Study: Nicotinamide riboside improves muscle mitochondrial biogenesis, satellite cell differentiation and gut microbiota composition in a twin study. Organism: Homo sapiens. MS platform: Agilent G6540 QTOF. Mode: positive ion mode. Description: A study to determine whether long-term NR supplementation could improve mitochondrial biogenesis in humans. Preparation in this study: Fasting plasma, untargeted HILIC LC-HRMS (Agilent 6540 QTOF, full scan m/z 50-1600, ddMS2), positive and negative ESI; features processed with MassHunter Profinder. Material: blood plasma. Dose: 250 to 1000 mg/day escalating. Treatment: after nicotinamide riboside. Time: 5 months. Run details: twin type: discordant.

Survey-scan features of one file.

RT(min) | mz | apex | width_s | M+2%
1.36 | 217.014 | 1.3e3 | 6 | -
1.36 | 453.398 | 1.0e3 | 37 | -
1.36 | 623.289 | 8.2e2 | 5 | -
1.36 | 72.045 | 7.1e2 | 6 | -
1.36 | 1592.063 | 6.8e2 | 3 | -
1.36 | 726.318 | 6.0e2 | 3 | -
1.37 | 175.988 | 7.3e2 | 4 | -
1.37 | 1100.643 | 6.7e2 | 2 | -
1.37 | 363.313 | 6.1e2 | 12 | -
1.37 | 224.129 | 4.4e2 | 7 | -
1.39 | 496.419 | 1.8e3 | 2 | -
1.39 | 672.286 | 1.6e3 | 3 | -
1.39 | 1567.065 | 1.6e3 | 2 | 83
1.39 | 1098.631 | 7.8e2 | 3 | -
1.39 | 1083.666 | 6.9e2 | 4 | -
1.39 | 1589.045 | 6.4e2 | 2 | -
1.39 | 534.356 | 6.3e2 | 4 | -
1.39 | 1136.612 | 4.8e2 | 3 | -
1.39 | 416.316 | 4.1e2 | 2 | -
1.40 | 396.162 | 1.7e3 | 3 | -
1.40 | 258.171 | 1.4e3 | 3 | -
1.40 | 621.271 | 1.3e3 | 4 | -
1.40 | 1096.616 | 7.6e2 | 3 | -
1.40 | 1566.058 | 6.2e2 | 2 | -
1.40 | 611.244 | 6.1e2 | 3 | -
1.40 | 199.129 | 5.9e2 | 9 | -
1.40 | 283.103 | 5.6e2 | 4 | -
1.40 | 601.472 | 4.9e2 | 20 | -
1.40 | 1587.033 | 4.5e2 | 2 | -
1.41 | 332.243 | 1.2e3 | 4 | -
1.41 | 271.167 | 7.9e2 | 2 | -
1.41 | 1108.631 | 7.2e2 | 3 | -
1.41 | 532.339 | 6.8e2 | 4 | -
1.41 | 384.225 | 5.9e2 | 2 | -
1.41 | 702.547 | 5.5e2 | 9 | -
1.41 | 330.228 | 5.5e2 | 4 | -
1.41 | 428.339 | 4.3e2 | 7 | -
1.41 | 1133.593 | 4.2e2 | 2 | -
1.42 | 609.229 | 8.5e2 | 2 | -
1.42 | 1563.030 | 7.1e2 | 2 | -
